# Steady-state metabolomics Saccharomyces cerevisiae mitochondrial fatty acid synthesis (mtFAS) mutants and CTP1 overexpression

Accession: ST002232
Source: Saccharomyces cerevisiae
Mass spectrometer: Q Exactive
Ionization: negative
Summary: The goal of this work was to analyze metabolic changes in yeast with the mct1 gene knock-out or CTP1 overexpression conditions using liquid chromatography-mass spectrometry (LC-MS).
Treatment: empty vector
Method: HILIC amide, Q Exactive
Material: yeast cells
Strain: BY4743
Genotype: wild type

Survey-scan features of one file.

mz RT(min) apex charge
179.072 2.01 2.9e6 -
256.192 2.01 2.9e6 -
489.370 2.01 2.1e6 -
138.031 2.01 2.3e6 -
152.003 2.01 1.9e6 -
236.177 2.01 1.5e6 -
629.169 2.02 4.8e6 1
209.155 2.02 4.3e6 -
150.056 2.02 4.3e6 -
87.999 2.02 2.7e6 -
291.045 2.02 2.5e6 -
293.212 2.02 2.2e6 -
108.046 2.02 1.8e6 -
285.244 2.02 1.8e6 -
183.139 2.02 1.7e6 -
89.007 2.03 9.4e6 -
228.034 2.03 5.4e6 -
241.181 2.03 4.9e6 -
180.842 2.03 3.4e6 -
159.103 2.03 3.3e6 -
472.198 2.03 3.3e6 -
142.033 2.03 3.1e6 -
178.844 2.03 3.1e6 -
160.063 2.03 3.0e6 -
311.223 2.03 3.0e6 -
227.165 2.03 2.7e6 -
365.164 2.03 2.5e6 -
196.098 2.03 2.5e6 -
376.226 2.03 1.7e6 -
151.040 2.03 1.4e6 -
124.041 2.03 1.4e6 -
96.046 2.03 1.4e6 -
239.069 2.04 1.7e6 -
213.067 2.04 1.6e6 -
253.145 2.04 1.5e6 -
273.234 2.05 2.8e6 -
128.018 2.05 1.8e6 -
243.197 2.05 7.9e6 -
313.239 2.05 7.8e6 1
315.100 2.05 6.1e6 -
213.150 2.05 4.4e6 -
357.113 2.05 4.4e6 -
431.258 2.05 3.2e6 -
582.270 2.05 3.1e6 -
483.273 2.05 2.7e6 -
557.312 2.05 2.6e6 -
180.842 2.05 2.5e6 -
643.435 2.05 2.5e6 -
246.044 2.05 2.5e6 -
78.919 2.05 2.3e6 -
259.191 2.05 2.2e6 -
283.191 2.05 2.2e6 -
277.123 2.05 2.1e6 -
80.917 2.05 2.1e6 -
257.212 2.05 2.1e6 -
399.194 2.05 1.7e6 -
238.109 2.05 1.6e6 -
193.051 2.05 1.5e6 -
481.257 2.05 1.4e6 -
184.063 2.06 9.5e6 -
107.025 2.06 9.4e6 -
173.047 2.06 9.2e6 -
155.037 2.06 8.7e6 -
187.063 2.06 7.7e6 -
120.021 2.06 7.7e6 -
161.047 2.06 7.6e6 -
147.032 2.06 7.4e6 -
149.047 2.06 7.3e6 -
158.047 2.06 7.3e6 -
196.063 2.06 6.8e6 -
159.032 2.06 6.2e6 -
142.041 2.06 6.1e6 -
237.090 2.06 5.9e6 -
182.047 2.06 5.8e6 -
214.074 2.06 5.2e6 -
82.041 2.06 5.1e6 -
82.030 2.06 4.9e6 -
110.036 2.06 4.9e6 -
108.021 2.06 4.9e6 -
117.021 2.06 4.7e6 -
141.021 2.06 4.7e6 -
200.058 2.06 4.6e6 -
158.036 2.06 4.4e6 -
132.021 2.06 4.1e6 -
118.005 2.06 3.9e6 -
99.020 2.06 3.7e6 -
121.028 2.06 3.6e6 -
205.073 2.06 3.5e6 -
104.026 2.06 3.5e6 -
124.016 2.06 3.1e6 -
150.031 2.06 3.0e6 -
123.020 2.06 3.0e6 -
144.021 2.06 2.8e6 -
212.058 2.06 2.8e6 -
191.058 2.06 2.7e6 -
111.020 2.06 2.7e6 -
97.005 2.06 2.5e6 -
171.032 2.06 2.5e6 -
176.058 2.06 2.4e6 -
119.037 2.06 2.3e6 -
198.042 2.06 2.2e6 -
170.073 2.06 2.2e6 -
235.074 2.06 2.2e6 -
203.058 2.06 2.1e6 -
242.105 2.06 2.0e6 -
102.010 2.06 1.9e6 -
215.069 2.06 1.9e6 -
240.100 2.06 1.8e6 -
156.032 2.06 1.7e6 -
175.026 2.06 1.6e6 -
119.049 2.06 1.5e6 -
199.082 2.06 1.5e6 -
218.068 2.06 1.5e6 -
89.015 2.07 9.2e6 -
156.057 2.07 7.3e6 -
119.025 2.07 7.0e6 -
161.084 2.07 6.2e6 -
169.052 2.07 6.0e6 -
96.057 2.07 5.6e6 -
170.048 2.07 5.0e6 -
216.089 2.07 3.9e6 -
199.063 2.07 3.6e6 -
135.068 2.07 3.4e6 -
228.089 2.07 3.4e6 -
146.047 2.07 3.2e6 -
134.060 2.07 2.9e6 -
135.032 2.07 2.6e6 -
187.074 2.07 2.6e6 -
133.060 2.07 2.4e6 -
249.089 2.07 2.3e6 -
132.061 2.07 2.2e6 -
176.047 2.07 2.2e6 -
253.084 2.07 2.0e6 -
179.058 2.07 1.7e6 -
177.042 2.07 1.6e6 -
103.018 2.07 1.5e6 -
151.063 2.07 1.5e6 -
742.539 2.07 1.4e6 -
108.057 2.07 4.4e6 -
162.079 2.07 3.9e6 -
94.041 2.07 1.9e6 -
189.042 2.07 1.5e6 -
714.508 2.08 7.0e6 -
433.307 2.08 3.7e6 -
235.088 2.08 3.6e6 -
459.312 2.08 3.2e6 1
82.041 2.08 4.1e6 -
176.998 2.08 3.0e6 -
302.985 2.09 9.1e6 -
285.207 2.09 6.6e6 1
317.105 2.09 5.0e6 -
443.317 2.09 4.2e6 1
157.901 2.09 3.7e6 -
165.056 2.09 3.6e6 -
433.012 2.09 3.4e6 -
316.257 2.09 3.3e6 -
211.098 2.09 3.0e6 -
134.895 2.09 3.0e6 -
185.119 2.09 2.4e6 -
167.108 2.09 2.3e6 -
303.984 2.09 2.2e6 -
459.167 2.09 2.2e6 -
131.072 2.09 2.1e6 -
339.145 2.09 1.8e6 -
339.181 2.09 1.7e6 -
165.049 2.09 1.7e6 -
316.964 2.09 1.6e6 -
229.181 2.09 1.6e6 -
362.952 2.09 1.5e6 -
758.498 2.09 1.5e6 -
436.971 2.09 1.5e6 -
367.180 2.09 1.5e6 -
805.488 2.09 8.8e6 1
197.031 2.09 5.6e6 -
751.441 2.09 5.6e6 1
779.473 2.09 5.3e6 -
445.187 2.09 5.1e6 1
443.171 2.09 5.0e6 1
215.165 2.09 4.0e6 -
211.088 2.09 3.7e6 -
835.535 2.09 3.2e6 1
730.467 2.09 2.8e6 1
171.103 2.09 2.8e6 -
715.512 2.09 2.8e6 -
199.134 2.09 2.6e6 -
275.069 2.09 2.5e6 -
355.176 2.09 2.3e6 -
129.092 2.09 2.2e6 -
732.483 2.09 2.2e6 -
329.234 2.09 1.9e6 -
172.041 2.09 1.8e6 -
833.519 2.09 1.7e6 -
353.161 2.09 1.5e6 -
561.357 2.09 1.4e6 -
660.461 2.09 1.4e6 -
723.410 2.11 8.8e6 -
164.083 2.11 6.0e6 -
82.030 2.11 6.0e6 -
111.057 2.11 5.2e6 -
203.094 2.11 3.7e6 -
